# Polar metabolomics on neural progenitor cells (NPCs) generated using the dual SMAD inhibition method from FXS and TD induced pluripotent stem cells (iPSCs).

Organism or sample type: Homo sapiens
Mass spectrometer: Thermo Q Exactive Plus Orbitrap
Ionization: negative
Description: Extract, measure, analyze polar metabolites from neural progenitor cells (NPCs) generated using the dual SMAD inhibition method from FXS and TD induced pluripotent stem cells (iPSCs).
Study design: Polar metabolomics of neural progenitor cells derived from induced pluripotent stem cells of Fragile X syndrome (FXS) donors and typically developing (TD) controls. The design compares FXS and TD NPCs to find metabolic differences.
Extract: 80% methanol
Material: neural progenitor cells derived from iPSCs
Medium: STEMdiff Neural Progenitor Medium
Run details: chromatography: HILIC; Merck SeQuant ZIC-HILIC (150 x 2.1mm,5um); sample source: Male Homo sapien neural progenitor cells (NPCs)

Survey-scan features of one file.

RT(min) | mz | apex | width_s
7.85 | 193.065 | 5.4e5 | 10
7.85 | 347.075 | 4.8e5 | 14
7.85 | 383.100 | 3.4e5 | 8
7.85 | 664.118 | 1.9e5 | 13
7.85 | 299.025 | 1.5e5 | 10
7.85 | 182.963 | 1.3e5 | 7
7.87 | 357.142 | 5.0e5 | 12
7.87 | 211.083 | 3.8e5 | 11
7.87 | 132.029 | 1.3e5 | 6
7.87 | 271.102 | 5.2e5 | 8
7.87 | 353.090 | 1.4e5 | 10
7.89 | 188.020 | 7.5e5 | 10
7.89 | 129.029 | 2.5e5 | 23
7.89 | 310.078 | 1.5e5 | 8
7.92 | 98.035 | 4.9e5 | 37
7.92 | 245.043 | 4.8e5 | 12
7.92 | 112.050 | 4.4e5 | 37
7.92 | 218.104 | 4.2e5 | 37
7.92 | 149.054 | 3.7e5 | 37
7.92 | 93.044 | 3.0e5 | 33
7.92 | 141.066 | 2.8e5 | 31
7.92 | 143.035 | 2.7e5 | 10
7.92 | 190.017 | 2.4e5 | 11
7.92 | 126.018 | 2.4e5 | 13
7.92 | 168.077 | 2.2e5 | 13
7.92 | 96.044 | 1.9e5 | 23
7.92 | 125.071 | 1.9e5 | 14
7.92 | 148.070 | 1.7e5 | 8
7.92 | 134.864 | 1.7e5 | 11
7.92 | 112.003 | 1.6e5 | 10
7.92 | 185.111 | 1.5e5 | 10
7.92 | 163.050 | 1.5e5 | 7
7.92 | 212.065 | 1.4e5 | 6
7.92 | 436.165 | 1.3e5 | 8
7.92 | 283.114 | 1.0e6 | 8
7.92 | 242.080 | 4.5e5 | 12
7.92 | 292.073 | 2.7e5 | 10
7.94 | 256.095 | 5.5e5 | 12
7.94 | 76.003 | 5.3e5 | 31
7.94 | 366.109 | 5.2e5 | 17
7.94 | 197.021 | 4.0e5 | 11
7.94 | 78.958 | 2.5e5 | 30
7.94 | 137.071 | 2.1e5 | 13
7.94 | 215.104 | 1.7e5 | 6
7.94 | 294.069 | 1.3e5 | 11
7.94 | 169.097 | 1.3e5 | 7
7.94 | 387.165 | 7.4e5 | 7
7.96 | 310.126 | 5.9e5 | 11
7.96 | 89.042 | 4.7e5 | 11
7.96 | 199.170 | 2.4e5 | 28
7.96 | 124.047 | 1.7e5 | 18
7.96 | 224.065 | 1.5e5 | 10
7.99 | 368.109 | 2.7e5 | 20
7.99 | 190.035 | 2.0e5 | 16
7.99 | 351.090 | 1.3e5 | 10
7.99 | 329.108 | 3.2e5 | 7
7.99 | 433.159 | 1.7e5 | 8
8.01 | 113.023 | 8.9e5 | 30
8.01 | 94.003 | 8.4e5 | 35
8.01 | 115.014 | 4.9e5 | 30
8.01 | 85.028 | 4.6e5 | 44
8.01 | 198.038 | 4.0e5 | 8
8.01 | 164.057 | 2.7e5 | 16
8.01 | 79.029 | 2.6e5 | 33
8.01 | 83.012 | 2.2e5 | 31
8.01 | 107.060 | 2.1e5 | 8
8.01 | 234.015 | 2.1e5 | 8
8.01 | 126.055 | 1.6e5 | 13
8.03 | 174.066 | 9.0e5 | 17
8.03 | 179.056 | 8.1e5 | 37
8.03 | 117.020 | 8.1e5 | 8
8.03 | 151.061 | 6.9e5 | 38
8.03 | 71.012 | 6.4e5 | 35
8.03 | 97.003 | 4.9e5 | 14
8.03 | 227.105 | 4.7e5 | 4
8.03 | 217.072 | 4.5e5 | 8
8.03 | 117.044 | 4.5e5 | 13
8.03 | 149.034 | 4.4e5 | 17
8.03 | 242.104 | 4.2e5 | 10
8.03 | 189.041 | 4.2e5 | 11
8.03 | 267.100 | 3.8e5 | 4
8.03 | 190.061 | 3.8e5 | 16
8.03 | 146.046 | 3.7e5 | 6
8.03 | 187.073 | 3.5e5 | 20
8.03 | 132.038 | 3.5e5 | 7
8.03 | 220.083 | 3.0e5 | 6
8.03 | 144.019 | 3.0e5 | 7
8.03 | 174.041 | 2.9e5 | 14
8.03 | 206.068 | 2.9e5 | 13
8.03 | 124.014 | 2.8e5 | 6
8.03 | 194.056 | 2.7e5 | 25
8.03 | 119.035 | 2.7e5 | 14
8.03 | 131.043 | 2.6e5 | 11
8.03 | 151.069 | 2.5e5 | 18
8.03 | 139.014 | 2.5e5 | 8
8.03 | 187.081 | 2.5e5 | 20
8.03 | 163.069 | 2.5e5 | 6
8.03 | 100.984 | 2.5e5 | 25
8.03 | 192.088 | 2.4e5 | 14
8.03 | 216.052 | 2.4e5 | 7
